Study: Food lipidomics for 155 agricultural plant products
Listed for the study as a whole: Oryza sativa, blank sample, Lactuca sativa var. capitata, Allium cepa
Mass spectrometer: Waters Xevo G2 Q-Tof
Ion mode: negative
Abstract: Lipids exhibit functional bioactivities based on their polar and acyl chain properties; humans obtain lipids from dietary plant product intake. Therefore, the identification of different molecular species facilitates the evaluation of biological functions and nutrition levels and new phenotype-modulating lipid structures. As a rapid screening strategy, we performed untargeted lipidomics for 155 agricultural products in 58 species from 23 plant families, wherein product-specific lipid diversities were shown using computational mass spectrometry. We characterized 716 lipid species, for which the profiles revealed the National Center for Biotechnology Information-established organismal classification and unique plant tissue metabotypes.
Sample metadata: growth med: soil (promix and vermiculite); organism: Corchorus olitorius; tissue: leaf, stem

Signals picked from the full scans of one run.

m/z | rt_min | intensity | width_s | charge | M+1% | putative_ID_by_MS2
819.527 | 3.80 | 8.5e5 | 6 | 1 | 48 |
793.513 | 3.80 | 4.3e4 | 12 | 1 | 46 | SQDG 32:0, C41H78O12S [M-H]-
822.536 | 3.80 | 3.0e4 | 6 | - | - |
824.545 | 3.80 | 1.4e4 | 12 | 1 | 50 | PC 36:5, C44H78NO8P [M+HCOO]-
1595.057 | 3.80 | 1.3e4 | 14 | - | - |
773.520 | 3.80 | 9.5e3 | 6 | - | - |
1520.026 | 3.80 | 7.9e3 | 6 | - | - |
844.531 | 3.80 | 3.5e3 | 10 | - | - |
1599.063 | 3.80 | 1.9e3 | 6 | - | - |
748.507 | 3.80 | 7.9e2 | 10 | - | - |
736.493 | 3.84 | 1.3e4 | 12 | - | - | PE 36:5, C41H72NO8P [M-H]-
746.508 | 3.84 | 1.0e4 | 8 | - | - |
1494.017 | 3.84 | 4.7e3 | 6 | 1 | 84 |
684.470 | 3.84 | 4.7e3 | 8 | 1 | 26 |
1457.996 | 3.84 | 1.2e3 | 10 | - | - |
719.487 | 3.88 | 9.3e4 | 10 | 1 | 46 | C38H72O10P-
959.596 | 3.88 | 6.6e4 | 8 | - | - |
961.602 | 3.88 | 1.3e4 | 6 | - | - |
709.481 | 3.88 | 1.3e4 | 12 | 1 | 40 | *OCC(COP(=O)(O)OC)O* with * = 2 chains, 36:4 in total, C40H71O8P [M-H]-
683.467 | 3.88 | 5.6e3 | 14 | - | - |
1465.994 | 3.88 | 3.0e3 | 14 | 1 | 77 |
973.615 | 3.88 | 1.8e3 | 10 | - | - |
915.587 | 3.88 | 1.1e3 | 10 | - | - |
795.523 | 3.91 | 1.2e4 | 14 | - | - |
985.609 | 3.91 | 1.0e4 | 6 | - | - |
797.525 | 3.91 | 1.5e3 | 8 | - | - |
742.546 | 3.91 | 1.5e3 | 12 | - | - |
813.526 | 3.91 | 8.0e2 | 20 | - | - |
1468.008 | 3.94 | 3.8e3 | 6 | - | - |
821.423 | 3.94 | 1.8e3 | 6 | - | - |
721.503 | 3.97 | 9.3e4 | 8 | - | - |
800.545 | 3.97 | 3.9e4 | 10 | 1 | 48 | PC 34:3, C42H78NO8P [M+HCOO]-
724.512 | 3.97 | 1.8e3 | 12 | - | - |
822.439 | 3.97 | 1.1e3 | 8 | - | - |
821.542 | 4.00 | 8.6e4 | 8 | 1 | 49 |
826.562 | 4.00 | 3.6e4 | 10 | 1 | 52 |
712.494 | 4.00 | 2.9e4 | 8 | 1 | 43 | PE 34:3, C39H72NO8P [M-H]-
1500.045 | 4.00 | 3.0e3 | 8 | 1 | 42 |
838.533 | 4.00 | 2.8e3 | 6 | 1 | 62 |
811.512 | 4.00 | 1.6e3 | 6 | - | - |
775.541 | 4.00 | 1.3e3 | 15 | - | - |
829.569 | 4.00 | 1.0e3 | 14 | - | - |
738.510 | 4.04 | 4.3e4 | 6 | 1 | 44 | PE 36:4, C41H74NO8P [M-H]-
685.483 | 4.04 | 2.6e4 | 8 | 1 | 47 | C38H70O8P-
748.522 | 4.04 | 1.2e4 | 6 | 1 | 30 |
861.552 | 4.04 | 2.0e3 | 12 | - | - |
1525.071 | 4.04 | 1.2e3 | 8 | 1 | 68 |
961.608 | 4.07 | 1.7e4 | 7 | - | - |
659.469 | 4.07 | 3.1e3 | 16 | 1 | 40 |
814.569 | 4.07 | 8.1e2 | 10 | - | - |
847.557 | 4.11 | 8.7e3 | 9 | - | - |
711.500 | 4.11 | 4.9e3 | 7 | - | - |
659.462 | 4.11 | 3.6e3 | 7 | 1 | 34 |
776.544 | 4.11 | 2.2e3 | 7 | 1 | 49 |
786.575 | 4.13 | 6.1e3 | 5 | - | - |
735.514 | 4.15 | 1.7e3 | 7 | - | - |
987.635 | 4.15 | 1.2e3 | 10 | - | - |
871.566 | 4.15 | 1.0e3 | 5 | - | - |
802.561 | 4.17 | 7.4e4 | 8 | 1 | 48 |
797.543 | 4.17 | 2.4e4 | 4 | 1 | 48 |
1560.120 | 4.17 | 2.8e3 | 4 | 1 | 82 |
814.540 | 4.17 | 2.7e3 | 8 | - | - |
742.538 | 4.17 | 2.3e3 | 14 | 1 | 55 |
1555.104 | 4.17 | 8.2e2 | 6 | 1 | 88 |
1467.050 | 4.19 | 2.4e3 | 8 | 1 | 57 |
661.481 | 4.19 | 2.4e3 | 7 | 1 | 29 |
714.508 | 4.20 | 7.9e4 | 8 | 1 | 44 | PE 34:2, C39H74NO8P [M-H]-
747.519 | 4.20 | 6.3e3 | 8 | 1 | 51 | PG 34:1, C40H77O10P [M-H]-
1431.025 | 4.20 | 2.6e3 | 5 | - | - |
823.560 | 4.23 | 2.5e4 | 7 | 1 | 57 |
1493.062 | 4.23 | 4.2e3 | 8 | - | - |
828.578 | 4.27 | 1.9e4 | 13 | 1 | 49 |
840.555 | 4.27 | 1.9e3 | 11 | 1 | 82 |
842.570 | 4.27 | 8.7e2 | 9 | - | - |
740.524 | 4.29 | 1.0e4 | 10 | 1 | 43 | PE 36:3, C41H76NO8P [M-H]-
688.504 | 4.29 | 1.6e3 | 7 | 1 | 45 |
749.537 | 4.32 | 1.4e4 | 6 | 1 | 42 | PG 34:0, C40H79O10P [M-H]-
178.842 | 4.32 | 2.3e3 | 35 | - | - |
963.626 | 4.32 | 1.3e3 | 4 | 1 | 77 |
176.845 | 4.32 | 1.2e3 | 11 | - | - |
746.572 | 4.34 | 4.7e4 | 6 | 1 | 49 |
1494.150 | 4.34 | 1.1e4 | 4 | 1 | 101 |
846.498 | 4.34 | 4.2e3 | 6 | 1 | 58 |
849.571 | 4.34 | 3.5e3 | 9 | - | - |
180.840 | 4.34 | 8.1e2 | 36 | - | - |
1530.151 | 4.34 | 7.6e2 | 6 | - | - |
766.541 | 4.39 | 2.2e3 | 7 | 1 | 40 |
832.615 | 4.40 | 2.2e3 | 8 | - | - |
789.533 | 4.40 | 1.7e3 | 5 | 1 | 64 |
778.566 | 4.40 | 1.4e3 | 10 | - | - |
854.594 | 4.40 | 1.2e3 | 11 | 1 | 54 |
799.559 | 4.42 | 1.3e4 | 5 | 1 | 55 |
713.514 | 4.42 | 3.5e3 | 10 | - | - |
817.563 | 4.42 | 2.0e3 | 5 | - | - |
158.974 | 4.42 | 8.2e2 | 7 | - | - |
728.521 | 4.43 | 1.2e3 | 5 | - | - |
818.578 | 4.43 | 8.2e2 | 3 | - | - |
804.579 | 4.45 | 1.5e4 | 12 | 1 | 48 |
730.575 | 4.45 | 2.2e3 | 9 | 1 | 39 |
716.525 | 4.48 | 7.4e3 | 7 | 1 | 50 | C39H75NO8P-
748.587 | 4.48 | 5.1e3 | 7 | - | - |
932.496 | 4.48 | 1.9e3 | 5 | - | - |
989.544 | 4.48 | 1.3e3 | 7 | - | - |
992.530 | 4.48 | 1.0e3 | 9 | - | - |
951.516 | 4.50 | 3.6e5 | 6 | 1 | 74 |
965.533 | 4.50 | 9.4e3 | 6 | 1 | 73 |
968.516 | 4.50 | 4.3e3 | 9 | 1 | 61 |
825.570 | 4.50 | 4.1e3 | 10 | - | - |
941.486 | 4.50 | 1.3e3 | 9 | - | - |
1066.495 | 4.53 | 3.0e3 | 7 | 1 | 72 |
990.539 | 4.53 | 3.0e3 | 9 | - | - |
1017.536 | 4.53 | 8.0e2 | 6 | - | - |
760.589 | 4.57 | 1.0e4 | 6 | 1 | 45 |
851.586 | 4.60 | 1.2e3 | 7 | - | - |
742.542 | 4.62 | 1.3e4 | 6 | 1 | 46 |
830.595 | 4.64 | 1.4e4 | 9 | 1 | 55 | PC 36:2, C44H84NO8P [M+HCOO]-
732.593 | 4.64 | 9.5e3 | 6 | 1 | 49 |
820.567 | 4.64 | 8.7e2 | 13 | - | - |
833.619 | 4.66 | 9.9e2 | 9 | - | - |
768.557 | 4.68 | 3.5e3 | 6 | - | - |
814.564 | 4.68 | 1.6e3 | 6 | - | - |
857.617 | 4.68 | 7.9e2 | 4 | - | - |
762.604 | 4.69 | 5.4e3 | 8 | 1 | 53 |
744.592 | 4.69 | 4.8e3 | 4 | 1 | 50 |
581.526 | 4.69 | 2.3e3 | 4 | - | - |
367.359 | 4.69 | 2.2e3 | 4 | - | - |
934.508 | 4.71 | 1.1e3 | 5 | - | - |
818.595 | 4.71 | 8.9e2 | 9 | - | - |
1011.532 | 4.71 | 8.7e2 | 18 | - | - |
1520.189 | 4.71 | 8.3e2 | 6 | - | - |
1013.540 | 4.73 | 8.4e2 | 8 | - | - |
774.604 | 4.75 | 4.6e4 | 8 | 1 | 48 |
1550.211 | 4.75 | 1.1e4 | 5 | 1 | 98 |
990.541 | 4.75 | 2.5e3 | 8 | 1 | 77 |
1065.492 | 4.75 | 1.6e3 | 7 | 1 | 83 |
777.612 | 4.75 | 1.6e3 | 8 | - | - |
872.559 | 4.75 | 1.1e3 | 8 | - | - |
951.515 | 4.77 | 1.2e5 | 7 | 1 | 74 |
965.532 | 4.77 | 3.1e3 | 7 | 1 | 82 |
968.507 | 4.77 | 2.3e3 | 10 | 1 | 66 |
874.530 | 4.77 | 2.3e3 | 11 | - | - |
989.542 | 4.77 | 1.5e3 | 6 | - | - |
995.512 | 4.82 | 7.9e2 | 13 | - | - |
860.647 | 4.85 | 2.0e4 | 6 | 1 | 52 | C47H90NO12-
814.642 | 4.85 | 8.6e3 | 6 | - | - |
850.621 | 4.85 | 6.8e3 | 7 | - | - | C46H89ClNO10-
878.641 | 4.85 | 4.2e3 | 6 | - | - |
974.628 | 4.85 | 2.7e3 | 6 | 1 | 67 |
899.670 | 4.85 | 1.4e3 | 5 | - | - |
828.588 | 4.85 | 1.0e3 | 10 | - | - |
746.608 | 4.88 | 3.0e3 | 6 | - | - |
1592.264 | 4.88 | 1.6e3 | 7 | - | - |
1593.244 | 4.88 | 1.4e3 | 6 | - | - |
856.611 | 4.88 | 1.2e3 | 12 | - | - |
876.545 | 4.90 | 1.5e3 | 7 | - | - |
858.539 | 4.90 | 9.3e2 | 6 | - | - |
776.617 | 4.92 | 3.1e4 | 8 | 1 | 48 |
758.608 | 4.92 | 1.4e4 | 8 | 1 | 48 | C43H85NO7P-
1554.240 | 4.92 | 4.6e3 | 4 | 1 | 92 |
1536.231 | 4.92 | 3.9e3 | 4 | 1 | 84 |
514.431 | 4.92 | 2.0e3 | 4 | - | - |
830.584 | 4.92 | 1.2e3 | 9 | - | - |
874.591 | 4.92 | 7.8e2 | 7 | - | - |
997.522 | 4.93 | 2.2e3 | 13 | - | - |
935.520 | 4.95 | 1.4e4 | 5 | 1 | 71 |
1566.234 | 4.95 | 1.2e3 | 5 | 1 | 94 |
788.619 | 4.97 | 1.2e4 | 6 | 1 | 48 |
832.606 | 4.99 | 3.6e3 | 9 | 1 | 51 |
859.624 | 4.99 | 1.7e3 | 5 | - | - |
100.934 | 4.99 | 1.4e3 | 16 | - | - |
832.611 | 5.01 | 3.0e3 | 7 | 1 | 61 |
531.440 | 5.02 | 9.2e2 | 5 | - | - |
996.706 | 5.03 | 9.0e2 | 3 | - | - |
802.557 | 5.03 | 8.8e2 | 10 | - | - |
828.578 | 5.03 | 8.3e2 | 13 | - | - |
158.976 | 5.03 | 1.1e3 | 18 | - | - |
951.501 | 5.03 | 8.7e2 | 3 | - | - |
1011.547 | 5.03 | 8.1e2 | 7 | - | - |
999.523 | 5.04 | 1.4e3 | 15 | - | - |
178.845 | 5.04 | 1.3e3 | 3 | - | - |
988.641 | 5.04 | 1.2e3 | 5 | 1 | 67 |
874.664 | 5.06 | 5.8e3 | 5 | 1 | 60 |
864.637 | 5.06 | 3.1e3 | 5 | 1 | 54 |
828.654 | 5.06 | 3.0e3 | 4 | 1 | 38 |
891.653 | 5.06 | 2.7e3 | 6 | 1 | 55 |
860.556 | 5.06 | 1.3e3 | 5 | - | - |
1590.289 | 5.06 | 1.3e3 | 4 | 1 | 101 |
858.606 | 5.06 | 1.1e3 | 3 | - | - |
771.574 | 5.07 | 2.4e3 | 6 | - | - |
760.624 | 5.08 | 1.5e4 | 6 | 1 | 45 |
1522.254 | 5.09 | 1.0e3 | 6 | 1 | 95 |
770.572 | 5.10 | 4.9e3 | 5 | - | - |
953.529 | 5.10 | 2.8e3 | 5 | - | - |
955.532 | 5.10 | 1.0e3 | 3 | - | - |
859.621 | 5.13 | 1.0e3 | 8 | - | - |
969.526 | 5.14 | 4.4e3 | 11 | 1 | 78 |
842.591 | 5.14 | 2.4e3 | 8 | 1 | 73 |
790.635 | 5.15 | 4.3e3 | 5 | 1 | 73 |
772.622 | 5.15 | 4.0e3 | 6 | 1 | 39 |
858.619 | 5.15 | 2.1e3 | 6 | - | - |
